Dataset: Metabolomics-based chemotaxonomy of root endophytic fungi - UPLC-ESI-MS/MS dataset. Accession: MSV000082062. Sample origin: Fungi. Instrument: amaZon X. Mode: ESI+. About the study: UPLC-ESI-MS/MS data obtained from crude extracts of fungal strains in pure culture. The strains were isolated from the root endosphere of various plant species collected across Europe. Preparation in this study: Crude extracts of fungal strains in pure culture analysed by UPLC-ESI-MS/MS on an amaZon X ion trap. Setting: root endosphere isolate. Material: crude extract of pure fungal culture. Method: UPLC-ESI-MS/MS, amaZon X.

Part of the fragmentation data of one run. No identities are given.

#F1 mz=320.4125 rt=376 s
{"msms": {"151.089": 100,"181.005": 76,"191.105": 42,"301.086": 33,"207.010": 30,"288.997": 27,"293.046": 26,"303.094": 20,"271.005": 18,"167.059": 18,"261.061": 17,"165.068": 14,"219.058": 14,"259.038": 14,"263.026": 14,"193.061": 10,"152.100": 9,"235.071": 9,"233.135": 9,"169.060": 8,"275.089": 8,"127.111": 8,"242.974": 7,"245.108": 6,"283.103": 6,"149.073": 6,"273.035": 5,"277.078": 5,"153.048": 5,"217.008": 5,"192.049": 4,"121.139": 4,"234.073": 4,"261.994": 4,"291.182": 4,"139.186": 4}}

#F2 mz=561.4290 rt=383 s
{"msms": {"245.122": 100,"281.086": 79,"199.141": 57,"263.130": 50,"227.126": 39,"185.123": 27,"217.113": 22,"171.114": 11,"163.087": 10,"200.105": 10,"209.163": 10,"246.158": 10,"282.024": 8,"157.152": 7,"280.341": 6,"264.112": 6,"280.104": 5,"173.187": 4,"189.107": 4,"177.121": 3,"159.073": 3,"210.173": 2,"203.105": 2,"179.059": 2,"186.208": 2,"167.031": 2,"181.069": 2}}

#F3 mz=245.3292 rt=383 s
{"msms": {"199.116": 100,"227.096": 44,"185.145": 40,"159.130": 17,"131.110": 12,"217.139": 12,"143.082": 10,"209.083": 10,"157.084": 9,"145.120": 9,"171.110": 9,"161.081": 8,"183.081": 8,"133.137": 7,"189.059": 7,"173.090": 5,"119.118": 5,"117.114": 5,"201.145": 4,"203.028": 4,"175.105": 3,"163.122": 3,"129.154": 2,"155.079": 2,"107.119": 2,"149.070": 2,"167.141": 2,"177.024": 2}}

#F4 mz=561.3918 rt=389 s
{"msms": {"245.075": 100,"281.075": 87,"199.100": 58,"263.122": 49,"217.112": 28,"282.118": 17,"227.108": 16,"185.045": 13,"163.052": 10,"280.002": 9,"200.095": 9,"183.016": 6,"245.999": 6,"182.053": 4,"209.107": 4,"157.030": 4,"173.108": 4,"227.977": 4,"264.062": 3,"171.070": 3,"178.928": 3,"185.146": 3,"181.061": 3,"168.053": 3,"167.025": 3,"197.090": 2,"186.963": 2,"282.710": 2,"219.208": 2,"175.175": 2,"189.007": 2,"265.150": 2}}

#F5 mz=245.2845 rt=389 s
{"msms": {"199.120": 100,"227.095": 44,"185.147": 36,"159.140": 15,"217.098": 15,"157.067": 12,"131.109": 10,"171.154": 9,"173.125": 9,"209.098": 8,"143.084": 8,"145.123": 7,"183.088": 6,"117.030": 6,"133.080": 6,"203.075": 6,"129.099": 6,"201.164": 4,"163.046": 4,"177.111": 4,"161.138": 3,"151.094": 3,"175.093": 3,"147.039": 3,"189.077": 2,"160.097": 2,"135.036": 2}}

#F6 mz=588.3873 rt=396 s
{"msms": {"245.135": 100,"448.136": 69,"337.070": 68,"199.116": 58,"281.023": 46,"227.067": 42,"263.128": 30,"335.118": 28,"448.852": 28,"217.235": 26,"318.984": 19,"185.114": 19,"570.013": 19,"447.768": 19,"446.737": 18,"568.981": 18,"528.140": 18,"522.617": 16,"545.114": 16,"189.048": 16,"526.997": 15,"317.082": 14,"163.101": 14,"447.261": 13,"363.272": 12,"246.159": 12,"560.638": 12,"552.117": 11,"301.038": 11,"579.172": 11,"543.087": 11,"475.127": 11,"470.885": 11,"546.928": 10,"525.032": 10,"354.394": 10}}

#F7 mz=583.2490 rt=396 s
{"msms": {"303.110": 100,"304.096": 18,"565.056": 11,"563.075": 10,"564.068": 5,"349.664": 5,"343.082": 4,"441.099": 4,"547.098": 4,"301.103": 3,"497.229": 3,"350.179": 2,"575.241": 2,"548.055": 2,"206.993": 2,"321.023": 2}}

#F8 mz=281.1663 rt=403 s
{"msms": {"245.133": 100,"263.096": 97,"261.108": 54,"199.141": 29,"185.136": 22,"227.119": 18,"217.209": 16,"243.113": 14,"233.131": 13,"262.144": 12,"163.151": 10,"215.103": 10,"167.091": 7,"201.115": 7,"235.124": 7,"161.107": 7,"145.092": 6,"246.145": 6,"133.101": 6,"189.110": 5,"219.091": 5,"205.097": 5,"191.057": 5,"148.972": 5,"197.143": 5,"131.121": 5,"209.109": 5,"159.105": 4,"157.089": 4,"175.151": 4,"147.129": 4,"179.042": 4,"105.111": 4,"203.153": 4,"187.118": 4,"183.079": 3}}

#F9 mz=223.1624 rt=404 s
{"msms": {"205.080": 100,"181.070": 65,"204.080": 24,"157.123": 22,"178.995": 19,"192.054": 13,"181.995": 13,"178.096": 11,"185.043": 10,"202.834": 9,"165.107": 8,"146.986": 7,"173.029": 7,"177.101": 6,"175.087": 6,"193.022": 6,"182.902": 5,"159.178": 4,"219.952": 4,"173.177": 4,"166.147": 3,"189.177": 3,"183.094": 3,"160.990": 3,"186.209": 3,"183.991": 3}}

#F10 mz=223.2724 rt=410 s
{"msms": {"181.023": 100,"205.104": 92,"203.077": 68,"179.078": 18,"162.118": 16,"165.116": 13,"208.084": 12,"183.083": 11,"206.992": 11,"198.929": 10,"147.074": 10,"153.161": 9,"146.834": 9,"166.084": 9,"109.084": 8,"149.174": 8,"161.928": 8,"206.228": 7,"177.144": 5,"164.147": 5,"176.955": 4,"132.928": 4,"175.046": 4}}

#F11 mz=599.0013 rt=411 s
{"msms": {"581.036": 100,"582.034": 33,"563.066": 18,"517.106": 11,"535.111": 6,"564.084": 5,"545.145": 5,"546.089": 4,"580.045": 4,"518.163": 3,"357.074": 3,"347.025": 3,"536.033": 3,"497.172": 2,"537.140": 2}}

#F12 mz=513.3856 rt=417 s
{"msms": {"387.181": 100,"388.194": 24,"317.081": 15,"443.130": 8,"455.193": 6,"456.225": 5,"495.183": 5,"389.177": 4,"318.093": 4,"444.202": 3,"497.005": 3,"329.147": 3}}

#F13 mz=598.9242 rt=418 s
{"msms": {"581.065": 100,"563.073": 87,"579.072": 53,"582.032": 29,"564.102": 22,"517.092": 21,"535.064": 21,"553.091": 20,"207.072": 19,"561.078": 17,"580.059": 16,"545.080": 13,"565.107": 13,"273.060": 10,"375.109": 9,"518.125": 8,"223.031": 8,"455.094": 8,"331.099": 6,"357.100": 5,"499.098": 5,"554.128": 5,"489.137": 5,"562.105": 5,"546.113": 5,"177.064": 5,"262.979": 4,"536.104": 4,"403.115": 4,"373.158": 4,"341.132": 3,"490.107": 3,"456.064": 3,"405.157": 3,"527.059": 3,"439.161": 3}}

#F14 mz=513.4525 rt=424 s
{"msms": {"387.158": 100,"405.182": 24,"293.154": 21,"388.169": 19,"317.042": 10,"369.148": 10,"389.174": 8,"455.233": 7,"406.169": 7,"443.218": 6,"495.280": 6,"318.100": 5,"329.111": 5,"497.193": 5,"385.098": 4,"394.215": 3,"306.217": 3,"456.222": 3,"494.011": 3,"245.129": 2,"496.122": 2,"411.222": 2,"442.211": 2,"412.163": 2,"304.178": 2}}

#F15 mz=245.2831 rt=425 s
{"msms": {"199.107": 100,"227.079": 45,"185.091": 26,"157.104": 13,"209.099": 12,"131.059": 12,"217.045": 11,"145.098": 10,"143.099": 9,"189.070": 8,"147.094": 8,"171.102": 7,"159.108": 7,"225.090": 6,"201.107": 6,"183.129": 6,"161.080": 6,"129.080": 5,"117.150": 5,"173.011": 5,"175.093": 4,"133.063": 3,"119.103": 3,"203.082": 3,"163.106": 3,"149.055": 2}}

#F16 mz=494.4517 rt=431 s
{"msms": {"476.262": 100,"477.261": 22,"458.281": 20,"240.089": 11,"459.245": 8,"194.132": 5}}

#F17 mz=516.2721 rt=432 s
{"msms": {"295.174": 100,"389.187": 30,"296.157": 17,"390.174": 12,"262.065": 12,"498.248": 10,"306.167": 8,"216.116": 6,"497.208": 5,"444.185": 5,"388.170": 5,"500.235": 4,"307.181": 4,"428.246": 4,"306.340": 3,"488.209": 3,"505.945": 3,"391.237": 3,"353.005": 3,"387.232": 3,"329.115": 3,"499.269": 3,"429.230": 2,"482.280": 2,"457.221": 2,"507.522": 2,"455.160": 2,"363.084": 2,"343.053": 2,"297.147": 2,"481.228": 2,"472.158": 2}}

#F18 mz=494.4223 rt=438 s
{"msms": {"476.284": 100,"477.236": 23,"475.286": 22,"458.277": 18,"457.245": 17,"474.284": 10,"240.125": 10,"459.245": 7,"456.313": 6,"194.135": 4,"387.240": 4,"478.257": 3,"241.096": 2}}

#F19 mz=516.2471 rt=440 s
{"msms": {"388.196": 100,"456.206": 72,"496.233": 54,"387.230": 42,"306.221": 34,"389.180": 24,"457.185": 22,"370.200": 22,"295.171": 20,"497.206": 20,"293.151": 18,"275.167": 14,"369.196": 9,"499.108": 7,"307.277": 7,"498.213": 5,"428.263": 5,"262.049": 5,"294.156": 4,"371.210": 4,"235.105": 4,"276.194": 4,"481.062": 3,"186.124": 2,"216.026": 2,"296.227": 2,"429.169": 2,"471.905": 2}}

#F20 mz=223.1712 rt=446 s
{"msms": {"205.071": 100,"181.075": 80,"203.081": 29,"178.191": 19,"177.046": 11,"175.111": 7,"165.074": 7,"145.053": 6,"192.991": 6,"162.178": 5,"207.079": 5,"179.133": 5,"200.928": 4,"191.071": 4,"183.073": 3,"125.145": 3,"137.022": 3,"119.147": 2,"160.928": 2}}

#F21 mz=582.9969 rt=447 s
{"msms": {"565.095": 100,"547.082": 86,"563.081": 83,"529.083": 78,"566.104": 34,"564.084": 34,"530.074": 23,"425.126": 22,"548.059": 22,"545.071": 20,"359.079": 17,"546.057": 9,"501.079": 8,"426.071": 8,"567.091": 7,"527.089": 7,"517.020": 6,"519.087": 6,"502.133": 6,"510.969": 5,"537.083": 5,"217.050": 4,"528.106": 4,"520.027": 4,"548.983": 4,"375.068": 4,"191.082": 3,"499.088": 3,"342.131": 3,"512.022": 3,"491.068": 3,"207.041": 3,"572.584": 3,"521.152": 3,"343.109": 3,"397.122": 3}}

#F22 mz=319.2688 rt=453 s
{"msms": {"301.185": 100,"273.080": 50,"305.116": 29,"300.088": 24,"302.124": 19,"129.990": 18,"151.095": 18,"162.116": 14,"300.345": 12,"299.143": 12,"281.113": 12,"304.147": 12,"180.960": 10,"275.147": 10,"246.080": 9,"107.025": 9,"249.242": 9,"282.294": 8,"247.084": 7,"282.928": 7,"283.153": 6,"298.931": 6,"171.178": 6,"244.271": 6,"229.053": 5,"225.959": 5,"199.897": 5,"121.116": 4,"223.085": 4,"174.991": 4,"303.054": 3,"205.178": 3,"271.177": 3,"172.958": 2}}

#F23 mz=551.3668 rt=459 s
{"msms": {"519.099": 100,"431.069": 63,"501.102": 61,"459.042": 43,"520.105": 37,"486.101": 25,"445.143": 25,"473.086": 22,"533.105": 22,"502.116": 20,"515.174": 15,"518.081": 14,"475.132": 14,"432.077": 13,"441.194": 13,"487.082": 13,"427.087": 12,"469.109": 12,"476.091": 11,"460.102": 11,"443.136": 9,"485.130": 9,"483.058": 8,"433.065": 8,"534.081": 7,"503.122": 7,"474.105": 7,"484.043": 7,"442.091": 6,"461.071": 6,"446.105": 6,"492.000": 5,"472.005": 4,"516.105": 4,"517.099": 4,"491.043": 3}}

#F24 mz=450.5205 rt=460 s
{"msms": {"432.255": 100,"433.254": 24,"240.082": 15,"431.220": 5,"245.122": 3,"413.154": 3,"194.103": 3}}

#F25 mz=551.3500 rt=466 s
{"msms": {"519.099": 100,"501.104": 86,"431.071": 70,"459.081": 61,"533.070": 39,"520.081": 32,"445.129": 31,"473.110": 31,"502.105": 28,"486.078": 28,"515.139": 23,"432.083": 21,"441.126": 17,"460.068": 16,"475.052": 15,"483.068": 13,"474.119": 10,"487.111": 10,"443.112": 10,"446.077": 9,"518.080": 9,"469.144": 8,"458.114": 7,"488.114": 7,"470.098": 6,"534.075": 5,"491.138": 5,"427.134": 5,"503.161": 5,"532.141": 5,"516.219": 4,"433.068": 4,"521.169": 4,"489.144": 4,"444.109": 4,"520.998": 3}}

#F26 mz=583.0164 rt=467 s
{"msms": {"565.073": 100,"547.110": 74,"566.054": 32,"548.090": 24,"529.064": 21,"563.084": 14,"545.116": 9,"530.079": 6,"564.123": 5,"546.094": 4,"511.119": 4,"499.116": 3,"425.178": 3,"519.154": 3,"567.088": 2,"501.096": 2,"549.064": 2,"527.009": 2}}

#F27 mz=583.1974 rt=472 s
{"msms": {"547.080": 100,"565.070": 93,"529.131": 42,"548.067": 32,"566.041": 22,"530.124": 17,"501.126": 9,"567.073": 8,"217.063": 6,"563.139": 6,"511.089": 6,"549.066": 6,"512.168": 4,"545.168": 4,"502.154": 3,"519.134": 3,"441.129": 3,"564.123": 3,"520.154": 2,"425.135": 2,"483.134": 2,"299.085": 2}}

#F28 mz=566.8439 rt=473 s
{"msms": {"549.084": 100,"547.149": 56,"529.124": 32,"550.068": 32,"548.118": 20,"531.102": 10,"530.117": 9,"532.149": 5,"511.092": 4}}

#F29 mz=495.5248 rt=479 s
{"msms": {"387.177": 100,"369.159": 31,"388.157": 25,"370.244": 10,"351.126": 7,"371.203": 3,"476.195": 2,"477.198": 2}}

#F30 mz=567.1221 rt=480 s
{"msms": {"549.098": 100,"531.097": 37,"550.056": 32,"532.124": 13,"513.109": 5,"257.045": 3,"514.121": 3}}

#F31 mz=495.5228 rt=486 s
{"msms": {"387.180": 100,"369.175": 52,"476.261": 33,"388.179": 27,"370.208": 14,"477.230": 13,"371.148": 11,"478.254": 8,"458.251": 8,"351.253": 7,"389.221": 6,"479.261": 4,"484.482": 3,"448.111": 3,"466.280": 3,"459.146": 3,"454.772": 2,"459.408": 2,"432.087": 2,"476.837": 2,"415.129": 2,"318.054": 2,"451.274": 2,"347.079": 2,"439.192": 2}}

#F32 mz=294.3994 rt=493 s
{"msms": {"276.227": 100,"275.087": 26,"277.190": 22,"133.106": 11,"149.175": 11,"161.105": 11,"121.155": 10,"259.157": 10,"275.237": 10,"135.164": 8,"250.169": 8,"117.077": 8,"257.206": 7,"145.184": 7,"171.093": 7,"119.144": 6,"258.181": 6,"147.105": 6,"129.042": 6,"144.994": 6,"175.206": 5,"151.083": 5,"131.034": 5,"177.012": 5,"229.192": 5,"241.132": 5,"139.175": 5,"115.053": 5,"105.093": 5,"205.147": 4,"292.690": 4,"134.144": 4,"173.015": 4,"143.027": 4,"235.105": 4,"215.176": 4}}

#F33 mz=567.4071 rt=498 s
{"msms": {"549.092": 100,"531.112": 73,"532.094": 34,"550.073": 29,"513.098": 10,"533.127": 8,"551.131": 6,"514.062": 3}}

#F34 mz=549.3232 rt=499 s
{"msms": {"517.068": 100,"518.051": 32,"531.073": 32,"473.075": 28,"474.080": 18,"489.049": 17,"490.051": 15,"519.090": 12,"532.091": 12,"516.071": 9,"530.096": 8,"533.041": 7,"430.094": 6,"459.095": 5,"503.133": 5,"431.081": 4,"501.147": 4,"504.081": 3,"461.098": 3,"491.023": 3,"475.128": 3,"521.032": 3,"469.045": 3,"513.084": 3,"457.154": 3,"487.154": 3,"535.051": 3,"448.041": 2,"486.078": 2,"448.987": 2,"429.032": 2,"408.048": 2,"443.057": 2}}

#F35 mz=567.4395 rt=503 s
{"msms": {"531.114": 100,"549.086": 96,"532.088": 40,"550.076": 26,"513.135": 10,"533.122": 7,"514.136": 4,"551.113": 3}}

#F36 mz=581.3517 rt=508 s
{"msms": {"563.089": 100,"564.028": 30,"545.080": 19,"546.099": 9,"565.064": 9,"547.000": 2}}

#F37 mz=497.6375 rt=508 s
{"msms": {"371.190": 100,"372.188": 23,"353.185": 11,"373.161": 4,"354.221": 3}}

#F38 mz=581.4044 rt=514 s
{"msms": {"563.097": 100,"564.076": 36,"545.102": 20,"565.057": 8,"546.062": 5,"527.093": 4,"547.050": 2}}

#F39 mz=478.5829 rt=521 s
{"msms": {"460.281": 100,"461.286": 20,"240.097": 10,"194.054": 3,"241.030": 2}}

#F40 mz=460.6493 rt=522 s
{"msms": {"240.076": 100,"209.026": 34,"241.074": 15,"194.076": 15,"414.275": 11,"163.043": 10,"432.262": 7,"415.298": 4,"167.048": 4,"442.351": 3,"203.135": 3,"252.897": 2}}
